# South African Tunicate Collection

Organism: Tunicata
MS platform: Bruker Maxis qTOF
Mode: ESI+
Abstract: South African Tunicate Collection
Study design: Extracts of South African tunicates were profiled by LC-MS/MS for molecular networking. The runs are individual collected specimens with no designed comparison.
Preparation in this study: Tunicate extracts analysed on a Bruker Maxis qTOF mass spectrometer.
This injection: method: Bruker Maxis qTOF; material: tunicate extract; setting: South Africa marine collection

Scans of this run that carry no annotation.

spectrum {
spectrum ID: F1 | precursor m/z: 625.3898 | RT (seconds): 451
MZ | int
625.3919 | 1000
365.1338 | 111
366.1418 | 59
622.4108 | 49
583.3481 | 42
333.1587 | 39
157.0991 | 39
184.0781 | 37
272.2924 | 36
477.3039 | 32
321.2492 | 32
163.0767 | 30
337.1104 | 30
350.2115 | 29
623.3771 | 29
119.0577 | 28
411.2150 | 28
299.1573 | 27
545.2601 | 27
321.3062 | 26
353.2783 | 26
623.4528 | 26
461.8458 | 25
513.2684 | 25
554.3581 | 25
268.3022 | 25
412.2925 | 25
587.3824 | 25
228.1918 | 25
521.2063 | 25
300.1198 | 24
367.1417 | 24
156.0807 | 23
599.3977 | 23
376.2000 | 22
284.3013 | 22
}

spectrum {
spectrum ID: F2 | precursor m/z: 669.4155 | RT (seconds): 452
MZ | int
669.4182 | 1000
272.2939 | 77
184.0742 | 63
413.2671 | 63
337.1003 | 63
365.1331 | 52
399.2523 | 47
421.2317 | 46
464.2852 | 45
254.2940 | 41
350.2162 | 41
365.2769 | 40
651.4342 | 40
223.0597 | 38
476.8565 | 38
171.0641 | 36
278.2337 | 36
403.1408 | 36
410.1712 | 36
255.1186 | 36
293.2190 | 36
294.1289 | 36
307.1212 | 36
295.1827 | 35
333.1681 | 33
133.1044 | 31
307.2033 | 29
391.2381 | 28
665.4692 | 27
356.2053 | 26
316.2294 | 26
391.1923 | 26
338.1031 | 25
375.2056 | 25
376.2438 | 25
157.1004 | 24
}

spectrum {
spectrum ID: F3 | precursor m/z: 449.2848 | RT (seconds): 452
MZ | int
449.2876 | 1000
211.1680 | 54
337.1657 | 53
171.0983 | 53
200.0962 | 42
195.1660 | 41
430.3385 | 41
446.3690 | 38
151.0831 | 38
183.1176 | 38
430.7762 | 38
442.8088 | 38
140.0827 | 36
316.1685 | 36
297.1929 | 36
431.3088 | 36
446.3196 | 35
218.1034 | 35
447.2440 | 33
215.0876 | 32
305.1596 | 32
392.0354 | 30
223.0935 | 29
255.1333 | 29
251.2014 | 27
272.2937 | 27
249.1864 | 26
409.2798 | 25
415.1735 | 24
377.1973 | 23
412.3192 | 23
}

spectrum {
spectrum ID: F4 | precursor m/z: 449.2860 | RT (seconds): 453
MZ | int
449.2866 | 1000
147.0837 | 55
447.3013 | 54
171.0963 | 43
217.1541 | 39
317.1133 | 35
324.7483 | 34
294.1732 | 32
377.1858 | 32
121.1006 | 31
215.0977 | 29
199.0945 | 26
337.1665 | 26
201.1416 | 23
211.1647 | 23
267.1514 | 22
105.0313 | 21
446.2986 | 21
152.0562 | 20
429.2999 | 20
}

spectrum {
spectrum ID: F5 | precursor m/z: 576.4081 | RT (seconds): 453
MZ | int
576.4125 | 1000
299.1615 | 767
298.3112 | 440
300.1638 | 319
365.1371 | 317
559.3824 | 281
317.2125 | 241
560.3894 | 228
121.0647 | 205
254.2801 | 173
367.1511 | 165
184.0727 | 155
301.2163 | 139
281.2376 | 138
333.1702 | 133
447.2589 | 131
133.0825 | 129
337.1077 | 129
533.3351 | 125
301.1700 | 120
574.3719 | 120
165.0870 | 117
265.2131 | 115
313.1329 | 115
439.8298 | 113
441.9930 | 113
300.3003 | 112
145.0981 | 99
280.2914 | 99
305.2245 | 99
307.6720 | 99
425.2872 | 99
177.1096 | 97
359.2199 | 97
273.1352 | 95
301.1426 | 95
}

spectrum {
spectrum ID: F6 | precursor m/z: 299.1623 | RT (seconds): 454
MZ | int
280.2999 | 1000
299.1630 | 946
281.3033 | 146
257.2465 | 109
257.1502 | 96
282.2776 | 79
240.2713 | 73
280.2375 | 70
136.1189 | 65
279.2906 | 61
237.1617 | 61
142.0953 | 59
137.1278 | 58
201.1648 | 52
267.0168 | 50
297.2375 | 50
268.1931 | 49
171.1150 | 48
212.0368 | 46
97.9301 | 45
258.2549 | 43
131.0880 | 42
195.1297 | 42
158.1097 | 41
117.0684 | 39
278.2844 | 39
199.1098 | 38
245.0779 | 38
255.2036 | 38
279.2386 | 38
265.0602 | 36
261.2329 | 35
263.2659 | 35
281.2498 | 35
109.1017 | 35
261.0950 | 34
}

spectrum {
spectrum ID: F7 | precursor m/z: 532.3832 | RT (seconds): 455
MZ | int
266.2484 | 1000
515.3541 | 633
267.2542 | 252
532.3834 | 235
254.2813 | 217
272.2956 | 172
233.1891 | 145
121.0668 | 104
299.1650 | 103
301.1416 | 95
135.0998 | 81
184.1253 | 77
293.2017 | 77
235.1646 | 73
268.2553 | 69
403.2355 | 69
516.3596 | 64
124.0789 | 62
259.1310 | 62
128.9214 | 59
119.0489 | 58
149.9922 | 58
101.0224 | 57
307.7242 | 56
410.1788 | 56
429.2540 | 56
99.0215 | 55
336.1428 | 54
135.0781 | 48
223.2413 | 48
310.3217 | 48
277.1638 | 46
300.1739 | 46
277.2100 | 45
265.1791 | 42
268.2972 | 42
}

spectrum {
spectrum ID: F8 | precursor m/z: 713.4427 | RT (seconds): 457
MZ | int
713.4432 | 1000
365.1446 | 55
709.4931 | 54
337.1066 | 40
184.0722 | 38
421.2343 | 34
273.2961 | 26
361.2321 | 26
254.2857 | 24
366.1400 | 22
118.0399 | 21
426.2595 | 21
521.3148 | 21
387.2634 | 19
422.2360 | 19
255.1422 | 18
582.9077 | 16
219.2119 | 15
289.1555 | 15
694.4612 | 15
347.1324 | 15
352.2588 | 15
562.7963 | 15
439.2359 | 14
}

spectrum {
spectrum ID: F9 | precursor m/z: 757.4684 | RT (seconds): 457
MZ | int
757.4669 | 1000
184.0715 | 271
365.1361 | 267
337.1017 | 123
361.2307 | 109
309.1387 | 106
498.3470 | 106
365.3107 | 97
270.1130 | 94
638.2748 | 90
366.1346 | 86
167.9800 | 84
437.3639 | 84
724.4380 | 83
753.5114 | 79
670.4158 | 70
185.0759 | 69
233.1201 | 64
365.1953 | 61
395.2798 | 58
451.2612 | 58
400.1540 | 55
}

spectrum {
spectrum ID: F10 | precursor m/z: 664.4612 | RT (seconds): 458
MZ | int
664.4590 | 1000
661.4449 | 221
647.4359 | 215
184.0741 | 177
337.1059 | 159
648.4432 | 159
365.1367 | 147
281.2971 | 138
133.0842 | 127
233.1902 | 116
277.2132 | 110
644.4441 | 106
366.1355 | 102
185.0873 | 94
582.8569 | 94
662.4600 | 94
177.1131 | 85
161.1026 | 84
297.1790 | 84
428.7721 | 84
528.8022 | 84
299.3100 | 78
351.1711 | 77
147.0832 | 75
656.3837 | 71
254.2799 | 68
323.1747 | 68
644.3910 | 66
399.2616 | 65
630.4231 | 65
298.3180 | 63
352.1821 | 63
149.0934 | 62
319.2360 | 62
365.1831 | 62
502.2814 | 62
}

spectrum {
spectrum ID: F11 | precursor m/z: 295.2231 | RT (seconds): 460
MZ | int
280.3003 | 1000
237.1131 | 181
293.2076 | 91
191.1063 | 62
278.2830 | 57
293.1740 | 57
295.2191 | 56
195.1000 | 52
209.1148 | 48
153.0593 | 48
221.1196 | 41
281.3005 | 37
181.0467 | 32
125.0624 | 31
225.1155 | 31
203.1049 | 30
217.1274 | 30
143.0833 | 29
257.2443 | 26
279.3003 | 23
285.2371 | 22
179.1110 | 22
161.1311 | 21
239.1218 | 21
283.1337 | 21
119.0846 | 20
151.1198 | 20
249.1879 | 20
257.1940 | 20
167.1083 | 20
183.0988 | 20
235.1860 | 20
123.1171 | 19
151.0781 | 19
149.0939 | 19
171.1163 | 18
}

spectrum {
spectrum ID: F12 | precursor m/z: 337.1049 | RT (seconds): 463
MZ | int
337.1062 | 1000
335.1259 | 171
299.1600 | 168
196.1156 | 84
221.1150 | 79
153.0892 | 74
203.1075 | 74
317.2508 | 63
334.1733 | 60
121.1011 | 58
161.0965 | 53
335.1786 | 53
274.2044 | 51
276.1211 | 50
177.0937 | 49
294.2039 | 49
141.0683 | 48
252.1570 | 48
316.2285 | 48
253.1212 | 47
297.1414 | 47
328.2011 | 47
335.2513 | 47
111.0716 | 46
162.1274 | 38
317.1794 | 36
135.1196 | 35
209.1179 | 35
174.1364 | 34
235.1759 | 33
}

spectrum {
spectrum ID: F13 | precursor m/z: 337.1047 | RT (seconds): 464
MZ | int
337.1047 | 1000
335.1307 | 284
153.0942 | 110
195.1199 | 103
317.1719 | 102
161.0926 | 100
335.1771 | 92
335.2159 | 86
188.1466 | 81
280.1544 | 76
319.2270 | 75
256.1679 | 74
128.9825 | 71
185.1361 | 70
298.2750 | 65
277.1798 | 63
335.2535 | 62
203.1130 | 60
237.1850 | 57
145.1205 | 55
207.1071 | 55
318.2851 | 55
221.1253 | 54
151.0716 | 52
293.1757 | 47
}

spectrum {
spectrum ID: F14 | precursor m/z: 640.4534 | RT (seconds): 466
MZ | int
365.1368 | 1000
298.3104 | 313
366.1389 | 196
280.2993 | 156
364.2230 | 126
281.3058 | 77
243.1009 | 67
301.1405 | 61
184.0727 | 56
294.3163 | 52
299.3163 | 47
300.2323 | 29
365.2275 | 28
131.0887 | 23
333.2870 | 21
638.4122 | 20
403.2447 | 20
482.8424 | 20
637.4097 | 20
286.3130 | 19
137.0301 | 19
464.3044 | 18
95.0888 | 17
159.1134 | 17
367.1437 | 17
172.1283 | 16
374.2289 | 15
163.0771 | 15
301.2258 | 15
355.1971 | 15
367.1970 | 14
621.4327 | 14
326.1884 | 14
371.2338 | 14
268.3239 | 13
303.1862 | 13
}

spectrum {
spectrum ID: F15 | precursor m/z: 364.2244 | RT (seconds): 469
MZ | int
364.2260 | 1000
348.3270 | 94
328.9081 | 65
362.2861 | 55
228.0805 | 51
153.0544 | 51
307.1907 | 49
247.1131 | 47
334.2751 | 47
167.0328 | 47
161.1329 | 46
334.1042 | 46
157.0825 | 44
289.1810 | 44
235.1457 | 43
243.1374 | 43
361.2354 | 38
135.0322 | 37
362.1580 | 34
}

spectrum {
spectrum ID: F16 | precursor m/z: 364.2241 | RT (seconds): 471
MZ | int
364.2243 | 1000
105.0717 | 93
119.0831 | 74
140.1109 | 73
292.9738 | 66
109.1039 | 64
225.1556 | 64
152.0552 | 63
362.2359 | 63
159.1186 | 53
181.1234 | 53
194.1543 | 53
227.1295 | 53
361.2626 | 53
348.3374 | 52
195.1143 | 51
195.0088 | 50
149.1275 | 49
201.1102 | 49
277.1003 | 49
305.2038 | 49
221.1134 | 46
362.3427 | 45
149.0950 | 43
157.0823 | 43
173.0816 | 39
302.2113 | 39
333.2277 | 39
334.7101 | 39
254.1367 | 38
277.1438 | 38
362.1716 | 38
321.1900 | 37
164.1466 | 36
305.2417 | 36
161.0582 | 34
}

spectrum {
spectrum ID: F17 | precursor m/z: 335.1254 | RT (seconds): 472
MZ | int
335.1263 | 1000
333.1675 | 227
333.3267 | 71
319.2261 | 64
318.3166 | 58
293.1747 | 57
333.2401 | 52
227.1805 | 48
317.9959 | 45
166.1037 | 45
273.1517 | 43
197.1588 | 41
261.1962 | 41
106.0305 | 40
171.1135 | 40
313.0523 | 40
287.2273 | 35
280.2596 | 34
209.0718 | 31
231.1084 | 29
277.1123 | 29
316.2411 | 29
316.2921 | 29
164.1425 | 28
}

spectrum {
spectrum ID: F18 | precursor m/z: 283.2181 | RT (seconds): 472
MZ | int
268.3002 | 1000
281.2957 | 251
281.2610 | 152
281.1857 | 78
263.2384 | 76
150.0246 | 75
264.2295 | 75
265.2093 | 73
151.0330 | 68
247.2390 | 65
219.1032 | 56
151.0977 | 53
167.0869 | 53
162.1394 | 52
278.1740 | 52
111.1190 | 51
160.0443 | 51
245.1950 | 50
129.0910 | 49
147.9582 | 49
171.1161 | 49
109.1023 | 48
137.1053 | 44
145.1212 | 42
249.2522 | 42
143.0833 | 41
237.2188 | 41
267.2621 | 39
241.1595 | 38
125.0920 | 37
239.2028 | 36
280.2725 | 36
263.2039 | 35
177.1632 | 34
225.1952 | 34
240.1382 | 33
}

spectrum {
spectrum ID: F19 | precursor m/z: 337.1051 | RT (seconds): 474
MZ | int
337.1044 | 1000
335.1247 | 812
297.7761 | 83
335.2138 | 77
293.1725 | 71
319.2656 | 70
159.1182 | 66
217.1480 | 63
335.3294 | 63
319.3111 | 59
227.1401 | 57
}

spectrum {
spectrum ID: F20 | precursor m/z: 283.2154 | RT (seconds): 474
MZ | int
268.3008 | 1000
281.2659 | 418
281.2967 | 241
249.2406 | 145
151.0298 | 127
247.2432 | 96
150.0288 | 92
171.0660 | 87
211.1996 | 87
217.0971 | 84
263.2349 | 79
163.0625 | 66
163.1480 | 66
153.0523 | 65
280.2077 | 65
200.0680 | 63
107.0899 | 62
263.1558 | 62
103.0740 | 61
237.2384 | 61
133.0986 | 59
156.0971 | 59
166.0012 | 59
219.2091 | 59
152.0281 | 58
172.1296 | 58
190.8224 | 57
107.0477 | 56
121.0970 | 55
225.1898 | 53
153.1234 | 52
187.1118 | 52
265.2144 | 52
221.2209 | 49
281.2244 | 43
241.1480 | 40
}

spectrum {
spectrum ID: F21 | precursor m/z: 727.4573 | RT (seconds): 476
MZ | int
727.4616 | 1000
184.0742 | 172
725.4474 | 112
185.0828 | 99
337.1047 | 72
286.3076 | 68
364.2183 | 67
125.1357 | 63
660.9016 | 59
255.1344 | 57
91.0527 | 56
169.0946 | 56
148.0864 | 55
383.1964 | 55
644.4047 | 55
720.3975 | 55
511.4586 | 54
171.1395 | 53
486.3794 | 53
391.2778 | 52
665.3536 | 45
725.5334 | 45
340.2195 | 44
451.2178 | 41
236.1263 | 40
415.2115 | 39
312.3467 | 38
390.2538 | 38
448.2586 | 37
449.2474 | 36
}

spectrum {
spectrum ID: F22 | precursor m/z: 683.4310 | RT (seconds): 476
MZ | int
683.4321 | 1000
184.0747 | 176
364.2308 | 108
342.2452 | 101
312.3305 | 98
337.1114 | 98
341.2151 | 95
365.1343 | 86
366.2030 | 86
301.1432 | 84
338.1021 | 81
147.1199 | 80
406.2655 | 70
159.0871 | 68
294.3112 | 67
608.2391 | 66
597.3076 | 65
473.2667 | 63
430.2520 | 62
185.1345 | 60
245.7994 | 60
543.3669 | 60
659.8437 | 60
220.1376 | 59
668.8605 | 59
133.1009 | 57
400.1686 | 57
544.9071 | 57
309.1117 | 52
616.4157 | 52
343.2224 | 51
365.2055 | 51
407.2342 | 51
333.1711 | 50
302.2528 | 49
284.2082 | 48
}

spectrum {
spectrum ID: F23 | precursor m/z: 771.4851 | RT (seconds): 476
MZ | int
771.4849 | 1000
184.0750 | 192
460.2666 | 187
430.2132 | 85
731.8607 | 82
340.2283 | 79
461.2679 | 74
639.2957 | 73
522.7556 | 71
764.0417 | 70
312.3307 | 69
431.3103 | 68
295.3117 | 60
552.3209 | 54
344.2948 | 52
768.5064 | 50
406.2551 | 48
478.2512 | 48
752.5285 | 48
}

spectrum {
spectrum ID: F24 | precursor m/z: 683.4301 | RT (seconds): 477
MZ | int
683.4333 | 1000
265.1890 | 89
283.2029 | 57
443.2648 | 57
681.4852 | 53
342.2422 | 51
364.2256 | 47
257.1873 | 46
286.3295 | 46
665.3569 | 41
680.4705 | 40
204.0852 | 37
407.1837 | 35
407.2407 | 35
365.1469 | 34
308.2006 | 34
514.3409 | 34
515.8485 | 33
317.1437 | 31
409.1824 | 31
241.1920 | 30
366.1415 | 29
228.1341 | 27
681.3248 | 27
312.3254 | 27
477.2134 | 27
184.0711 | 26
337.0980 | 26
340.2282 | 26
407.2747 | 26
294.1400 | 26
402.2209 | 25
669.4237 | 25
478.2752 | 25
343.2241 | 23
405.2136 | 23
}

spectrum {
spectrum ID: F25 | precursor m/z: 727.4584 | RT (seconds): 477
MZ | int
727.4561 | 1000
184.0761 | 159
451.2392 | 66
301.1484 | 62
447.2719 | 48
101.9923 | 44
681.4119 | 44
149.0244 | 43
364.2245 | 42
243.1251 | 42
226.1653 | 38
448.2566 | 38
725.5035 | 38
295.1597 | 38
384.2285 | 38
389.2629 | 38
131.0848 | 37
146.9847 | 37
186.0925 | 37
286.3141 | 33
683.3845 | 33
407.2576 | 32
298.3108 | 31
710.4214 | 31
185.0784 | 30
709.4606 | 29
724.4943 | 29
423.2171 | 28
455.3248 | 28
466.3954 | 28
448.9495 | 27
447.2320 | 26
450.2558 | 26
392.3333 | 25
449.2404 | 25
}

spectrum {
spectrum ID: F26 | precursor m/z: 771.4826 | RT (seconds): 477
MZ | int
771.4839 | 1000
184.0733 | 162
460.2667 | 78
577.3149 | 73
768.5383 | 70
405.2757 | 64
301.1405 | 63
318.1659 | 58
405.2437 | 58
690.4646 | 56
493.2820 | 50
313.3163 | 49
429.2643 | 49
316.3190 | 47
478.2820 | 44
361.2645 | 43
437.2124 | 38
497.2711 | 37
}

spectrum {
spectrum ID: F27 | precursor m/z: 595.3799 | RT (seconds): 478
MZ | int
595.3785 | 1000
301.1404 | 232
184.0731 | 156
302.1476 | 132
283.2260 | 96
593.3948 | 72
317.2039 | 68
317.1199 | 61
321.2089 | 56
315.1886 | 51
337.1031 | 50
295.2008 | 43
286.3147 | 41
284.2279 | 40
291.1418 | 40
300.3260 | 40
315.2343 | 39
322.2050 | 39
299.3083 | 39
312.3283 | 37
319.2198 | 37
319.1561 | 37
187.0895 | 34
199.0977 | 34
390.2643 | 33
565.1895 | 32
201.1355 | 32
294.3134 | 32
419.8702 | 32
148.0766 | 31
287.1884 | 31
300.7312 | 31
320.2232 | 31
413.6988 | 31
547.6866 | 31
117.0696 | 31
}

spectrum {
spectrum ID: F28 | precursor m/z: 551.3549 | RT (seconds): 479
MZ | int
551.3523 | 1000
301.1413 | 128
283.2229 | 116
465.2472 | 84
548.3683 | 84
549.3552 | 74
312.3246 | 72
209.1911 | 70
445.2980 | 70
315.1870 | 67
321.2084 | 67
272.1533 | 57
351.9302 | 57
549.3059 | 57
184.0759 | 54
478.3557 | 53
243.1199 | 52
302.2230 | 52
277.1812 | 51
281.1371 | 51
192.0346 | 50
284.2250 | 50
300.3279 | 50
92.0613 | 49
537.8548 | 48
314.8966 | 47
326.1259 | 47
374.6985 | 47
287.1489 | 44
425.2113 | 44
171.1127 | 43
342.2120 | 43
548.3264 | 41
331.2155 | 40
167.1031 | 39
345.2058 | 39
}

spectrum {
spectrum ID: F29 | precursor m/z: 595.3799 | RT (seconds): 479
MZ | int
595.3811 | 1000
184.0738 | 144
301.1423 | 61
593.3602 | 52
283.2279 | 48
337.1050 | 44
184.1119 | 38
175.1038 | 34
509.2719 | 32
347.1782 | 32
294.3217 | 30
321.2045 | 29
331.2024 | 28
302.1416 | 26
315.1953 | 25
592.4189 | 25
316.3181 | 25
313.3316 | 24
313.1767 | 23
593.4231 | 23
79.0536 | 22
529.3329 | 22
148.0766 | 21
576.3912 | 21
181.0966 | 20
333.2403 | 20
225.0541 | 20
564.1948 | 20
333.1583 | 19
593.2108 | 19
209.1910 | 19
156.0720 | 17
188.1474 | 17
317.2047 | 17
200.1004 | 16
297.2439 | 16
}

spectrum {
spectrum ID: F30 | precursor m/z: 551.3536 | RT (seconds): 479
MZ | int
551.3539 | 1000
301.1420 | 129
184.0737 | 77
283.2249 | 77
548.3737 | 64
315.1952 | 63
104.1061 | 54
277.2139 | 50
111.0405 | 49
549.3510 | 48
297.1654 | 47
341.1986 | 47
291.2334 | 44
330.2403 | 43
284.2262 | 42
431.3021 | 42
350.2160 | 41
275.2048 | 40
465.2423 | 40
273.1472 | 39
127.0361 | 38
293.1756 | 38
303.1484 | 37
426.7937 | 37
199.0912 | 37
456.3146 | 36
548.8089 | 36
174.1235 | 36
298.6792 | 36
443.2440 | 36
491.2291 | 36
144.0841 | 35
259.1654 | 35
372.2273 | 34
395.7713 | 34
409.7603 | 34
}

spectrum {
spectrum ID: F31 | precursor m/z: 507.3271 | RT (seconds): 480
MZ | int
507.3298 | 1000
301.1402 | 328
504.2464 | 152
184.0740 | 132
209.1895 | 126
505.2550 | 100
104.1067 | 94
302.1438 | 86
283.2248 | 73
142.0623 | 71
368.2895 | 70
282.3386 | 65
505.3866 | 64
367.2810 | 60
231.1786 | 59
505.2917 | 57
233.0795 | 55
210.1898 | 52
331.2784 | 51
315.1796 | 50
230.1056 | 47
152.0536 | 46
403.7358 | 46
155.0702 | 45
307.2082 | 45
349.2379 | 44
111.0433 | 42
262.1483 | 42
365.3064 | 41
153.1188 | 38
389.3682 | 37
486.2918 | 37
301.2115 | 37
456.2042 | 37
300.3278 | 36
390.2595 | 36
}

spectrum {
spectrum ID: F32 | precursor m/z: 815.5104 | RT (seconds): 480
MZ | int
815.5113 | 1000
184.0735 | 92
317.2160 | 42
372.3117 | 41
164.1155 | 40
181.1688 | 40
152.0624 | 39
568.2479 | 38
405.2678 | 38
430.2342 | 38
493.7893 | 38
467.2751 | 30
419.1814 | 28
421.2880 | 28
277.1881 | 28
811.5670 | 28
446.2407 | 26
493.2783 | 25
}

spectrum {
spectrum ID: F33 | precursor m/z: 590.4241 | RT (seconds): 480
MZ | int
590.4231 | 1000
573.4019 | 652
337.1033 | 444
312.3236 | 315
184.0734 | 258
294.3183 | 258
149.1385 | 210
313.3269 | 210
301.1435 | 195
321.2047 | 182
301.1806 | 177
529.3599 | 177
315.2346 | 175
160.1222 | 171
302.1412 | 168
255.1517 | 164
275.1537 | 162
283.2273 | 160
298.3175 | 160
333.2480 | 155
319.2263 | 153
295.3164 | 151
588.3810 | 144
572.4065 | 142
185.9596 | 138
209.1895 | 138
334.1604 | 138
147.0812 | 133
243.1841 | 131
466.2583 | 131
424.1600 | 129
149.0997 | 127
247.2545 | 127
285.0723 | 127
381.1978 | 127
146.1156 | 125
}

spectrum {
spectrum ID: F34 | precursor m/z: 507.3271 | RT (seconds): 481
MZ | int
507.3295 | 1000
301.1423 | 221
184.0755 | 84
505.2440 | 74
104.1057 | 52
302.1435 | 52
243.1194 | 42
421.2172 | 38
282.3121 | 35
504.2483 | 35
300.3257 | 35
367.2871 | 34
142.0645 | 31
124.9991 | 31
259.1157 | 31
200.1022 | 31
279.2364 | 30
171.0587 | 30
293.1654 | 29
435.2277 | 29
268.3026 | 28
504.3441 | 28
209.1867 | 27
302.2438 | 27
405.2856 | 26
381.1808 | 26
109.0997 | 25
170.0900 | 25
472.2899 | 25
286.3141 | 23
280.2958 | 22
267.2119 | 21
139.0723 | 20
293.3108 | 20
296.2987 | 20
409.1004 | 20
}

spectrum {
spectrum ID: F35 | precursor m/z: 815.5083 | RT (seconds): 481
MZ | int
815.5120 | 1000
184.0686 | 241
812.5456 | 79
813.5680 | 75
476.2963 | 74
563.4982 | 70
609.2990 | 67
259.1495 | 64
114.0530 | 62
643.4357 | 62
258.9766 | 59
415.2172 | 59
811.5493 | 54
451.2283 | 51
407.2227 | 50
337.1024 | 49
233.1929 | 43
287.2011 | 43
803.3636 | 42
}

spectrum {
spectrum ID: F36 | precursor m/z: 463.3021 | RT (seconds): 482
MZ | int
463.3033 | 1000
460.3250 | 107
152.0558 | 65
461.3261 | 59
460.2619 | 53
156.0838 | 43
253.1182 | 42
186.0928 | 38
209.1886 | 30
378.1978 | 29
377.1969 | 29
199.0999 | 29
231.1734 | 28
292.1711 | 27
48.0579 | 26
171.0615 | 25
252.2046 | 24
127.0385 | 24
195.0089 | 24
368.2096 | 24
454.2865 | 24
188.1003 | 23
243.1194 | 23
404.7437 | 23
457.3351 | 23
461.2715 | 23
218.1938 | 22
249.1811 | 20
253.2086 | 20
256.1692 | 20
245.1926 | 19
142.0610 | 19
403.2598 | 19
409.1841 | 19
130.0781 | 18
241.1525 | 18
}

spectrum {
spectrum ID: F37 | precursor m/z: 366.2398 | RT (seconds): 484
MZ | int
366.2420 | 1000
238.1452 | 112
337.2366 | 75
260.1271 | 66
348.7998 | 65
355.2214 | 65
151.1443 | 64
355.7501 | 63
305.7720 | 61
108.0903 | 58
192.1374 | 58
184.0775 | 57
348.3307 | 57
262.1506 | 54
243.0939 | 49
158.1566 | 45
193.0004 | 44
331.3180 | 44
190.0860 | 43
350.3449 | 42
364.3281 | 42
}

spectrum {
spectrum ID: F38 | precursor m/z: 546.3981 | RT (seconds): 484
MZ | int
546.4001 | 1000
529.3719 | 671
293.1731 | 599
530.3840 | 291
318.3153 | 236
177.1122 | 227
209.1865 | 217
147.0814 | 212
291.2355 | 212
337.1061 | 202
336.2600 | 193
287.1448 | 180
404.2406 | 180
403.2381 | 172
277.2047 | 168
265.1615 | 163
121.0669 | 161
298.2122 | 155
446.8190 | 153
437.1732 | 151
314.1403 | 149
184.0732 | 146
109.0707 | 144
315.1954 | 134
337.2449 | 134
528.3854 | 130
332.1988 | 127
224.1542 | 125
253.1815 | 125
397.6692 | 125
210.1948 | 123
239.1846 | 123
309.2161 | 123
107.0838 | 121
133.0908 | 121
203.0809 | 121
}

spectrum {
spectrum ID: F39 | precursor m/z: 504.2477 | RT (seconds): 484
MZ | int
504.2494 | 1000
293.1726 | 690
294.1765 | 292
485.3484 | 259
209.1894 | 167
295.1800 | 147
502.3730 | 140
210.1918 | 125
291.2277 | 123
486.3531 | 114
381.1916 | 94
359.2068 | 82
293.2474 | 79
247.1997 | 74
444.2301 | 70
155.0725 | 68
177.1274 | 65
494.3778 | 63
133.0872 | 61
421.2212 | 61
299.3123 | 59
231.1692 | 57
244.1343 | 56
298.1899 | 56
230.1084 | 55
243.1174 | 50
484.4040 | 49
171.0607 | 48
259.1182 | 47
435.2418 | 47
207.1883 | 46
121.0639 | 43
468.2148 | 43
289.1975 | 43
394.1986 | 41
167.1178 | 41
}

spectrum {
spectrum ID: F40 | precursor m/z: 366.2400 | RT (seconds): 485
MZ | int
366.2407 | 1000
331.3132 | 88
109.0603 | 85
278.1707 | 64
343.2469 | 59
348.3281 | 55
355.3188 | 55
321.1815 | 53
355.2533 | 53
277.0938 | 52
132.0910 | 51
304.3081 | 51
184.0739 | 50
348.1909 | 50
346.2083 | 50
363.7430 | 50
141.9579 | 49
346.2823 | 49
349.2787 | 44
364.3171 | 44
210.1918 | 43
192.1406 | 42
236.1274 | 42
210.1484 | 41
364.2619 | 41
345.2007 | 39
315.1769 | 36
347.3076 | 35
209.1915 | 34
364.2228 | 34
}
